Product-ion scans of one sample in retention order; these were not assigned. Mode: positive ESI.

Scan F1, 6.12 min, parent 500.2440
mass	I
119.093	72
133.108	94
140.120	59
148.080	59
161.103	56
181.091	48
184.073	51
202.120	43
213.196	57
240.130	56
247.088	47
251.133	63
253.184	70
265.107	53
268.117	44
269.174	46
279.736	53
290.166	100
297.701	48
298.090	47
299.104	63
307.140	49
307.153	66
310.182	46
350.175	52
350.261	59
376.683	46
448.274	57
455.175	65
457.244	57
465.124	54
482.263	80
482.293	53
483.250	78
483.381	49
492.222	56

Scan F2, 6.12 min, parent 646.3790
mass	I
103.047	25
133.085	22
215.116	25
215.128	100
215.139	92
216.134	23
250.185	18
259.151	32
303.181	21
311.141	44
323.141	30
329.138	23
333.212	19
339.147	28
362.188	22
410.211	33
413.203	20
435.277	39
517.172	28
536.281	31
557.801	18
567.004	19
571.751	18
573.447	30
582.404	22
588.327	18
611.317	39
611.368	54
624.325	42
624.682	31
628.346	22
628.378	20
631.819	29
637.337	30
637.975	42
646.385	51

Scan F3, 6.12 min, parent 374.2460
mass	I
83.057	31
107.093	58
119.053	30
123.084	31
135.079	50
136.085	35
147.115	41
164.110	41
172.157	45
182.086	52
196.087	39
219.101	39
228.167	44
230.222	46
231.142	46
235.081	73
246.144	44
257.157	30
274.184	33
296.125	35
314.204	80
317.148	45
318.207	39
324.275	32
328.199	39
332.172	49
333.137	62
333.171	100
333.198	46
334.068	36
334.172	30
334.729	41
339.207	79
357.137	35
357.259	71
358.217	69

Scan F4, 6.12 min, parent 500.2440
mass	I
114.089	75
115.097	69
154.064	49
202.111	52
207.108	67
209.140	85
211.159	67
213.204	63
228.158	100
233.140	46
237.166	57
259.116	54
292.225	58
336.234	49
352.083	51
358.102	78
374.104	66
384.163	58
387.142	46
394.275	81
422.781	64
435.817	46
451.774	84
461.184	49
464.368	45
465.193	60
467.759	45
481.325	46
495.680	76

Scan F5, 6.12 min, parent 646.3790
mass	I
100.116	12
130.057	19
133.089	12
135.085	16
160.118	16
215.130	50
313.187	14
341.250	13
347.206	16
357.161	15
357.191	14
360.260	11
366.245	19
370.282	17
375.223	19
435.336	13
436.283	14
437.083	17
443.170	16
447.281	11
458.946	13
471.167	16
523.385	26
544.670	17
558.843	13
567.290	11
573.290	12
582.854	17
588.065	12
597.883	11
603.178	28
610.346	29
610.778	19
627.969	16
630.281	12
646.378	100

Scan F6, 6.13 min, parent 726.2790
mass	I
315.114	100
316.114	16
447.170	11
622.254	6
708.276	13
709.287	6

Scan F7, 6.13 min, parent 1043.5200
mass	I
135.124	6
173.140	5
305.088	5
309.115	4
511.348	4
523.326	10
523.348	35
524.351	8
525.367	6
541.353	100
542.335	7
542.354	19
542.378	8
559.359	43
559.385	11
560.357	9
560.384	7
613.437	5
699.384	16
717.406	8
882.476	6
1006.020	6

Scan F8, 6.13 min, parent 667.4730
mass	I
114.095	21
127.081	18
228.171	16
243.057	30
247.120	19
333.788	20
337.149	20
358.276	16
371.174	18
412.198	22
454.327	20
510.392	57
522.409	16
555.546	15
579.182	15
594.955	71
595.427	17
595.450	36
601.462	26
601.948	30
636.479	20
649.315	18
658.476	100
658.504	15
658.965	15
658.998	69
659.472	42
659.491	41
660.003	18

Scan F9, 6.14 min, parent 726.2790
mass	I
315.114	100
316.115	13
447.166	7
448.178	4
621.260	5
708.263	4
708.284	12
709.294	6
726.282	5

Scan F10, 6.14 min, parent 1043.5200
mass	I
163.062	13
211.138	5
268.203	10
305.917	5
309.116	7
323.092	6
471.167	6
523.345	28
524.358	9
525.359	5
541.354	100
542.359	46
546.366	5
559.364	38
560.362	12
560.375	7
591.133	10
595.357	8
596.012	5
617.260	5
639.665	5
699.389	23
700.383	11
735.396	11
847.825	18
850.799	6
861.882	6
897.443	11
898.451	14
939.430	6
970.934	6
973.784	13
1000.814	9
1024.331	13
1025.372	5
1039.693	5

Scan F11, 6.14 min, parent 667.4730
mass	I
114.088	31
141.033	14
186.039	24
325.756	15
340.277	20
341.246	26
399.204	13
423.313	18
440.307	41
446.365	32
454.335	16
466.517	24
472.861	17
510.351	15
529.410	15
538.394	15
538.424	22
538.908	47
546.928	23
548.435	19
586.457	36
594.942	55
594.978	15
595.449	36
601.932	22
601.971	58
623.295	24
632.276	19
638.254	16
645.315	18
649.987	14
650.490	18
651.325	35
658.483	100
658.976	65
659.486	25

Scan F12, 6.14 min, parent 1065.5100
mass	I
321.135	23
428.981	24
516.198	35
671.255	34
709.425	40
743.894	23
764.236	40
798.239	27
811.376	26
834.586	24
850.294	26
884.742	40
911.735	60
915.493	26
916.779	34
956.832	26
961.809	26
984.121	37
991.911	26
997.415	28
1003.492	56
1003.543	26
1004.482	29
1021.540	63
1028.344	29
1030.531	27
1043.584	27
1045.916	24
1049.404	29
1055.932	27
1056.562	33
1061.515	100

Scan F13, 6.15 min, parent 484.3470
mass	I
114.096	11
166.127	4
167.128	4
229.148	5
265.231	18
266.211	100
267.207	4
267.219	4
283.237	31
283.253	7
284.213	12
284.226	32
284.250	13
300.272	6
301.244	7
301.257	7
386.313	7
466.355	6
467.353	7

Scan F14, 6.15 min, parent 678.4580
mass	I
114.093	62
207.064	17
214.181	16
228.163	13
289.138	15
380.278	13
405.382	15
464.826	14
468.203	18
483.266	16
492.859	19
492.873	15
540.912	14
549.394	64
549.427	14
549.896	41
550.404	27
605.914	22
605.941	100
606.436	32
606.934	16
612.938	27
613.818	18
613.921	27
614.944	21
660.463	13
662.328	29
669.473	84
669.970	85
670.007	29
670.467	36
670.492	23
670.986	17

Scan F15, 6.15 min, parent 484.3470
mass	I
114.091	9
117.146	9
135.079	7
166.121	19
174.070	7
191.117	11
209.175	8
217.152	10
225.097	8
228.162	6
231.177	7
238.230	6
250.199	13
252.174	6
265.223	23
265.236	28
266.211	100
266.226	37
266.236	11
267.216	22
283.240	62
283.254	12
284.215	19
284.231	36
284.249	8
296.171	8
300.268	12
392.247	6
423.235	17
448.364	17
466.287	7
466.357	8
466.377	6
467.185	9
467.310	7
467.354	15

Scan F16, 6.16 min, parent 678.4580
mass	I
228.154	21
228.190	21
270.102	17
293.238	17
336.233	15
341.251	18
401.233	18
456.852	15
463.172	25
477.746	25
502.272	20
510.774	15
517.388	18
521.891	41
527.514	19
549.400	75
549.417	25
549.909	69
577.871	15
604.454	30
605.934	62
605.959	26
606.440	41
606.459	42
612.405	16
612.932	26
613.441	29
648.328	14
658.439	16
661.264	26
668.995	14
669.472	100
669.970	52
670.471	29

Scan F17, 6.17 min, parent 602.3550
mass	I
89.062	51
99.045	100
133.090	88
133.104	19
161.079	37
177.116	34
195.135	25
221.149	40
230.155	25
248.139	26
258.080	26
265.107	20
275.190	46
275.200	34
300.131	21
323.244	25
332.777	23
347.198	22
349.691	26
385.120	22
391.230	22
395.210	26
455.301	23
456.156	21
486.290	20
486.998	20
493.133	21
529.416	26
534.377	32
539.369	21
555.429	24
582.413	21
584.242	21
584.804	19
585.352	47
585.459	20

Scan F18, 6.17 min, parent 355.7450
mass	I
100.113	15
101.121	5
114.090	66
114.100	18
115.095	15
119.084	7
122.099	5
123.088	7
135.077	7
138.068	6
138.135	8
142.162	6
143.083	4
148.113	5
153.089	5
160.111	5
166.118	5
183.096	5
187.102	6
196.167	7
196.181	5
208.163	5
219.111	4
221.097	6
233.121	5
235.130	8
241.112	5
266.214	11
274.191	10
282.058	5
283.258	14
296.139	5
312.202	6
315.155	6
316.103	100
338.214	5

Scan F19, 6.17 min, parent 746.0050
mass	I
89.056	2
163.084	4
173.079	1
203.078	1
219.121	1
221.112	1
311.106	2
390.141	1
416.175	1
416.223	2
417.258	1
418.068	1
515.230	2
522.856	1
525.927	1
531.216	1
534.655	5
537.770	4
545.161	1
548.224	2
592.885	2
611.072	3
634.317	3
635.435	2
658.391	1
661.273	5
670.299	2
704.025	2
706.156	2
711.414	2
712.140	1
717.492	2
741.250	1
746.010	100

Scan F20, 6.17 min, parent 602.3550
mass	I
89.062	39
99.042	51
99.048	43
133.079	26
133.088	61
161.082	30
177.114	28
195.122	24
205.107	48
221.136	18
326.256	18
338.175	30
343.103	19
347.202	22
347.212	57
373.232	18
377.185	19
383.146	22
391.054	21
391.249	25
435.840	100
446.224	19
462.305	21
479.215	20
504.743	24
530.256	39
540.293	17
542.290	21
585.236	22
586.357	25
594.938	33
599.801	23
602.348	62

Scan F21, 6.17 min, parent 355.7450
mass	I
67.057	7
81.067	9
81.077	9
100.111	7
100.116	16
114.092	100
122.111	9
123.083	7
125.099	9
135.085	10
137.065	10
164.885	7
166.119	10
166.127	15
182.069	9
195.095	10
196.109	9
237.039	7
241.121	7
244.194	11
246.228	7
251.136	8
258.155	10
265.229	7
266.206	8
275.184	8
282.194	8
296.202	8
297.142	11
315.098	8
315.192	8
316.097	80
316.111	72
320.236	9
327.155	7
337.778	8

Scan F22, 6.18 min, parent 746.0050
mass	I
102.950	1
188.113	1
231.169	1
305.161	2
319.199	1
339.186	1
344.301	1
383.214	1
384.216	1
409.980	1
441.174	1
457.213	1
460.771	1
499.192	1
506.325	1
511.955	1
560.361	1
615.233	1
616.941	1
630.350	1
631.411	1
646.224	1
666.719	1
673.327	1
686.795	1
687.381	1
689.784	1
711.407	1
723.394	1
746.014	100

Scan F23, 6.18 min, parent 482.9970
mass	I
114.095	100
155.132	15
171.080	9
196.171	12
209.160	15
210.144	10
213.203	12
220.182	10
227.186	22
228.158	13
239.191	12
266.210	11
268.216	10
268.722	11
271.202	8
276.722	10
276.734	9
310.915	10
315.115	9
323.227	13
324.753	16
325.252	12
341.239	17
353.177	15
360.286	10
365.223	14
381.804	13
384.114	10
384.185	10
386.309	9
397.309	13
411.233	9
437.847	13
438.336	9
465.272	9
465.329	13

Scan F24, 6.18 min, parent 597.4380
mass	I
110.069	23
194.157	13
208.097	10
255.125	14
261.191	17
267.224	10
283.232	10
283.247	18
325.133	10
345.266	18
347.244	10
348.228	10
363.129	10
365.118	91
365.132	51
396.311	33
396.326	100
397.299	76
397.314	95
398.309	37
399.241	13
413.347	26
428.251	9
471.140	9
487.406	20
525.295	10
536.783	10
561.476	15
579.447	40
579.824	10
580.400	20
580.444	59
581.444	9

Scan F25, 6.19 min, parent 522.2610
mass	I
112.120	34
114.102	62
130.067	34
191.113	52
194.156	35
214.147	34
229.089	40
292.133	58
294.146	39
308.176	37
326.198	36
341.250	37
351.169	34
353.300	100
356.290	39
365.135	40
366.965	31
368.312	53
383.283	69
387.106	32
401.165	31
401.315	41
408.252	34
419.321	39
429.206	34
434.235	57
437.014	38
459.166	54
468.276	36
493.281	53
504.211	90
504.287	54
504.305	37
505.213	41
505.277	47
505.311	41

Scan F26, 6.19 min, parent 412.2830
mass	I
100.111	18
113.065	9
114.094	100
121.110	10
145.135	14
154.113	11
155.130	28
157.096	9
161.111	10
166.127	10
172.159	9
176.098	9
182.125	10
195.155	10
196.165	28
196.174	20
197.178	13
201.201	17
209.162	9
212.066	10
225.058	12
228.161	15
228.172	10
231.129	12
261.133	12
261.201	9
265.227	10
266.230	16
278.228	9
287.135	9
297.037	9
309.251	13
314.154	10
378.312	10
394.235	12
396.316	12

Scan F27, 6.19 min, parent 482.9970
mass	I
114.090	100
114.101	24
182.128	21
196.169	24
196.181	22
203.111	20
209.160	21
211.141	19
212.174	33
215.121	18
220.183	24
220.191	19
226.145	25
228.158	30
235.183	43
266.209	39
283.243	23
291.136	22
309.239	20
322.252	30
324.746	22
325.255	24
333.266	26
333.797	28
340.261	26
353.287	21
356.167	20
358.283	17
361.802	31
378.321	28
384.234	17
388.294	23
398.160	17
401.672	20
437.851	18
466.309	25

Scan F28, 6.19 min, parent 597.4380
mass	I
113.108	11
172.108	14
191.144	9
297.181	8
339.139	12
365.117	100
365.131	47
366.134	28
368.289	9
369.293	8
379.291	8
396.329	33
397.304	100
397.322	30
398.304	11
398.317	18
413.352	22
414.334	20
446.312	8
451.227	9
455.195	9
478.353	14
499.243	10
503.840	8
516.312	9
560.772	11
562.373	11
562.893	11
572.394	12
579.443	28
581.436	9

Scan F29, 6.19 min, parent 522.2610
mass	I
99.046	28
107.058	26
133.087	30
143.084	37
152.078	44
174.139	44
186.075	27
186.113	39
193.129	26
198.137	100
200.138	32
204.152	53
205.178	26
209.123	36
232.105	26
237.141	27
239.156	27
251.096	31
294.212	39
308.127	28
309.134	32
333.147	50
336.137	26
384.805	46
398.316	28
408.732	26
434.283	26
463.268	27
463.283	31
466.205	26
486.175	32
499.276	35
504.310	39
505.257	32

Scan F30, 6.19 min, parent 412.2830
mass	I
96.083	10
109.064	9
109.100	12
114.091	100
117.069	9
121.109	19
126.140	9
155.129	11
161.128	9
164.148	12
166.122	12
188.181	16
193.070	10
196.172	53
197.189	10
202.108	11
209.168	10
213.203	15
223.198	13
230.224	10
266.228	9
267.219	9
279.213	10
292.171	17
309.247	12
327.288	10
329.236	11
333.214	9
369.237	11
371.199	10
376.332	14
378.319	13
379.311	24
392.273	11
394.243	20
397.312	23

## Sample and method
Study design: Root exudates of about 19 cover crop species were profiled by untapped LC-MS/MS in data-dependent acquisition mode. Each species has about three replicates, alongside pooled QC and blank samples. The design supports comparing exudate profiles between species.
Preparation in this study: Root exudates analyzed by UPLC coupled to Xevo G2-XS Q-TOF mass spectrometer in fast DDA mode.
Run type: pooled QC
Study: CoverCrop RootExudates LCMS/MS DDA
